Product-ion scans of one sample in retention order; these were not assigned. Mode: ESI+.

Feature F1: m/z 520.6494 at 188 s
| m/z (Th) | Abund |
| --- | --- |
| 87.0365 | 20 |
| 89.0532 | 51 |
| 133.0814 | 94 |
| 146.0911 | 27 |
| 155.0940 | 24 |
| 168.1050 | 19 |
| 177.1090 | 100 |
| 221.1343 | 34 |
| 233.0795 | 28 |
| 295.1588 | 19 |

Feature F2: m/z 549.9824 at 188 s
| m/z (Th) | Abund |
| --- | --- |
| 89.0537 | 68 |
| 124.0768 | 20 |
| 133.0819 | 100 |
| 146.0905 | 15 |
| 155.0938 | 23 |
| 166.0884 | 31 |
| 177.1094 | 45 |
| 199.1219 | 22 |
| 337.1042 | 90 |
| 338.1068 | 19 |

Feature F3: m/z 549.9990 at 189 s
| m/z (Th) | Abund |
| --- | --- |
| 89.0543 | 69 |
| 102.0613 | 15 |
| 124.0753 | 20 |
| 133.0814 | 82 |
| 155.0954 | 24 |
| 177.1088 | 37 |
| 199.1243 | 15 |
| 221.1407 | 21 |
| 337.1064 | 100 |
| 338.1089 | 29 |

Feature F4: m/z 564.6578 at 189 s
| m/z (Th) | Abund |
| --- | --- |
| 89.0539 | 58 |
| 102.0625 | 23 |
| 124.0759 | 28 |
| 133.0813 | 100 |
| 146.0889 | 24 |
| 155.0966 | 23 |
| 177.1095 | 58 |
| 199.1249 | 36 |
| 337.1028 | 100 |
| 338.1053 | 22 |

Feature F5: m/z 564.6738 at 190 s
| m/z (Th) | Abund |
| --- | --- |
| 89.0544 | 62 |
| 102.0623 | 26 |
| 124.0758 | 36 |
| 133.0820 | 100 |
| 146.0911 | 35 |
| 155.0954 | 40 |
| 177.1097 | 62 |
| 199.1231 | 35 |
| 221.1376 | 49 |
| 337.1039 | 84 |

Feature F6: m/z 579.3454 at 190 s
| m/z (Th) | Abund |
| --- | --- |
| 89.0534 | 63 |
| 124.0765 | 27 |
| 133.0826 | 100 |
| 155.0975 | 23 |
| 166.0902 | 22 |
| 177.1098 | 72 |
| 199.1232 | 23 |
| 221.1364 | 24 |
| 577.3317 | 20 |
| 579.3455 | 28 |

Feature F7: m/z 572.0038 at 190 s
| m/z (Th) | Abund |
| --- | --- |
| 89.0543 | 87 |
| 133.0823 | 100 |
| 144.0765 | 38 |
| 177.1111 | 60 |
| 221.1369 | 53 |
| 232.1288 | 31 |
| 254.1383 | 33 |
| 365.1366 | 64 |
| 569.3200 | 40 |
| 570.3174 | 41 |

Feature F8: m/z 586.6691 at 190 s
| m/z (Th) | Abund |
| --- | --- |
| 89.0531 | 70 |
| 133.0817 | 57 |
| 166.0845 | 33 |
| 177.1085 | 39 |
| 188.1015 | 44 |
| 199.1168 | 18 |
| 210.1114 | 18 |
| 221.1355 | 30 |
| 584.6527 | 22 |
| 586.6603 | 100 |

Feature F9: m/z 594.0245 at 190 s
| m/z (Th) | Abund |
| --- | --- |
| 89.0532 | 66 |
| 102.0618 | 22 |
| 124.0752 | 18 |
| 133.0814 | 100 |
| 146.0898 | 18 |
| 155.0957 | 31 |
| 177.1081 | 81 |
| 199.1229 | 34 |
| 221.1374 | 43 |
| 243.1489 | 16 |

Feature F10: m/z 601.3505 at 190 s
| m/z (Th) | Abund |
| --- | --- |
| 89.0529 | 56 |
| 124.0768 | 29 |
| 133.0804 | 100 |
| 144.0709 | 38 |
| 155.0958 | 29 |
| 177.1118 | 49 |
| 188.1014 | 44 |
| 221.1370 | 34 |
| 599.3273 | 48 |
| 599.6707 | 43 |

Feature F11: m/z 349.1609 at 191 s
| m/z (Th) | Abund |
| --- | --- |
| 109.0882 | 2 |
| 121.0613 | 3 |
| 171.0490 | 2 |
| 233.0892 | 2 |
| 235.0988 | 2 |
| 261.1029 | 3 |
| 333.2030 | 4 |
| 347.1386 | 4 |
| 347.1799 | 4 |
| 349.1633 | 100 |

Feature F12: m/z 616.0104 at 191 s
| m/z (Th) | Abund |
| --- | --- |
| 89.0534 | 61 |
| 133.0814 | 90 |
| 155.0961 | 36 |
| 177.1104 | 61 |
| 188.1004 | 42 |
| 221.1369 | 29 |
| 613.3478 | 29 |
| 614.0023 | 40 |
| 614.3334 | 31 |
| 616.0092 | 100 |

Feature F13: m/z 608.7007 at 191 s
| m/z (Th) | Abund |
| --- | --- |
| 89.0547 | 55 |
| 102.0627 | 29 |
| 133.0819 | 100 |
| 146.0892 | 25 |
| 155.0945 | 50 |
| 163.0552 | 23 |
| 166.0882 | 36 |
| 177.1087 | 67 |
| 199.1252 | 47 |
| 221.1365 | 59 |

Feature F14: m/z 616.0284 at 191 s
| m/z (Th) | Abund |
| --- | --- |
| 89.0534 | 40 |
| 133.0813 | 74 |
| 155.0970 | 25 |
| 166.0845 | 57 |
| 177.1086 | 100 |
| 188.0999 | 47 |
| 199.1223 | 27 |
| 613.3436 | 35 |
| 613.9987 | 29 |
| 614.3458 | 31 |

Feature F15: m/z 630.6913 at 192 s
| m/z (Th) | Abund |
| --- | --- |
| 89.0542 | 24 |
| 133.0817 | 37 |
| 166.0869 | 20 |
| 177.1100 | 43 |
| 188.0997 | 31 |
| 210.1113 | 18 |
| 221.1352 | 21 |
| 254.1437 | 22 |
| 629.0154 | 19 |
| 630.6835 | 100 |

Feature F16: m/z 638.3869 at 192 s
| m/z (Th) | Abund |
| --- | --- |
| 89.0533 | 59 |
| 133.0818 | 100 |
| 146.0891 | 20 |
| 155.0953 | 23 |
| 177.1099 | 57 |
| 199.1238 | 29 |
| 210.1132 | 22 |
| 221.1357 | 34 |
| 265.1622 | 22 |
| 337.1040 | 21 |

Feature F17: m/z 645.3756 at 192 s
| m/z (Th) | Abund |
| --- | --- |
| 89.0539 | 55 |
| 133.0813 | 100 |
| 144.0739 | 43 |
| 155.0944 | 28 |
| 177.1104 | 95 |
| 188.0985 | 39 |
| 221.1367 | 85 |
| 335.1800 | 28 |
| 337.1053 | 68 |
| 643.3483 | 46 |

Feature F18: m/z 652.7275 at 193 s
| m/z (Th) | Abund |
| --- | --- |
| 89.0526 | 10 |
| 133.0821 | 16 |
| 155.0959 | 6 |
| 177.1109 | 9 |
| 199.1217 | 8 |
| 221.1436 | 7 |
| 335.1851 | 15 |
| 336.1805 | 7 |
| 337.1044 | 100 |
| 338.1080 | 9 |

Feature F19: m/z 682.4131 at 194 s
| m/z (Th) | Abund |
| --- | --- |
| 89.0561 | 23 |
| 133.0821 | 100 |
| 146.0894 | 24 |
| 177.1090 | 58 |
| 188.1004 | 23 |
| 219.1219 | 20 |
| 221.1398 | 23 |
| 250.8091 | 22 |
| 337.1029 | 72 |
| 365.1359 | 76 |

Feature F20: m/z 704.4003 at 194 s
| m/z (Th) | Abund |
| --- | --- |
| 89.0552 | 37 |
| 177.1096 | 48 |
| 188.0967 | 33 |
| 221.1426 | 35 |
| 335.1840 | 35 |
| 391.1693 | 32 |
| 501.2318 | 45 |
| 702.3890 | 55 |
| 702.7546 | 35 |
| 704.3964 | 100 |

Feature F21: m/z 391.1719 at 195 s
| m/z (Th) | Abund |
| --- | --- |
| 129.0904 | 6 |
| 213.1079 | 6 |
| 227.1265 | 11 |
| 231.1167 | 13 |
| 245.1348 | 10 |
| 355.2149 | 10 |
| 373.2206 | 28 |
| 374.2238 | 8 |
| 389.1903 | 16 |
| 391.1724 | 100 |

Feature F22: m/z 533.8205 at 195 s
| m/z (Th) | Abund |
| --- | --- |
| 80.0479 | 21 |
| 89.0538 | 56 |
| 102.0617 | 42 |
| 124.0772 | 43 |
| 133.0824 | 100 |
| 146.0893 | 33 |
| 155.0941 | 25 |
| 177.1094 | 53 |
| 199.1242 | 19 |
| 221.1415 | 20 |

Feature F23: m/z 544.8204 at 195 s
| m/z (Th) | Abund |
| --- | --- |
| 89.0539 | 71 |
| 102.0621 | 47 |
| 124.0763 | 48 |
| 133.0810 | 100 |
| 146.0905 | 25 |
| 155.0965 | 36 |
| 177.1094 | 64 |
| 221.1337 | 26 |
| 335.1814 | 26 |
| 337.1024 | 74 |

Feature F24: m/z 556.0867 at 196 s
| m/z (Th) | Abund |
| --- | --- |
| 80.0486 | 18 |
| 89.0529 | 70 |
| 102.0622 | 21 |
| 124.0756 | 34 |
| 133.0818 | 100 |
| 146.0898 | 24 |
| 155.0965 | 27 |
| 177.1083 | 59 |
| 199.1225 | 20 |
| 221.1372 | 19 |

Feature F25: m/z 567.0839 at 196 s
| m/z (Th) | Abund |
| --- | --- |
| 89.0534 | 47 |
| 102.0627 | 35 |
| 124.0759 | 38 |
| 133.0817 | 100 |
| 144.0732 | 19 |
| 146.0899 | 26 |
| 155.0953 | 43 |
| 177.1090 | 50 |
| 221.1357 | 37 |
| 565.3731 | 26 |

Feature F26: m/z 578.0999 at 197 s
| m/z (Th) | Abund |
| --- | --- |
| 89.0533 | 55 |
| 102.0624 | 42 |
| 124.0765 | 41 |
| 133.0821 | 100 |
| 146.0896 | 23 |
| 155.0966 | 39 |
| 166.0875 | 18 |
| 177.1084 | 67 |
| 199.1252 | 21 |
| 221.1355 | 28 |

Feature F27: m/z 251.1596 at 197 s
| m/z (Th) | Abund |
| --- | --- |
| 93.0651 | 3 |
| 99.0742 | 3 |
| 107.0785 | 3 |
| 172.0706 | 3 |
| 181.0979 | 4 |
| 204.0840 | 4 |
| 209.1515 | 3 |
| 228.9758 | 3 |
| 235.1298 | 4 |
| 251.1595 | 100 |

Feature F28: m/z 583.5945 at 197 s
| m/z (Th) | Abund |
| --- | --- |
| 89.0532 | 97 |
| 102.0622 | 26 |
| 124.0751 | 34 |
| 133.0807 | 94 |
| 155.0935 | 29 |
| 177.1094 | 38 |
| 188.1008 | 29 |
| 221.1339 | 31 |
| 580.3552 | 33 |
| 581.3636 | 100 |

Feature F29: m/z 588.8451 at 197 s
| m/z (Th) | Abund |
| --- | --- |
| 89.0536 | 51 |
| 102.0603 | 21 |
| 124.0757 | 47 |
| 133.0821 | 100 |
| 146.0887 | 34 |
| 155.0963 | 23 |
| 168.1039 | 17 |
| 177.1096 | 60 |
| 199.1228 | 33 |
| 221.1360 | 21 |

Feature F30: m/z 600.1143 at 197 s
| m/z (Th) | Abund |
| --- | --- |
| 89.0540 | 67 |
| 102.0626 | 18 |
| 124.0750 | 42 |
| 133.0810 | 100 |
| 146.0920 | 30 |
| 155.0950 | 36 |
| 177.1089 | 77 |
| 199.1231 | 27 |
| 221.1380 | 36 |
| 597.3592 | 21 |

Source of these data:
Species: Homo sapiens
MS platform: maXis
Material: skin
Clinical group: healthy
Title: DrugMetabolism
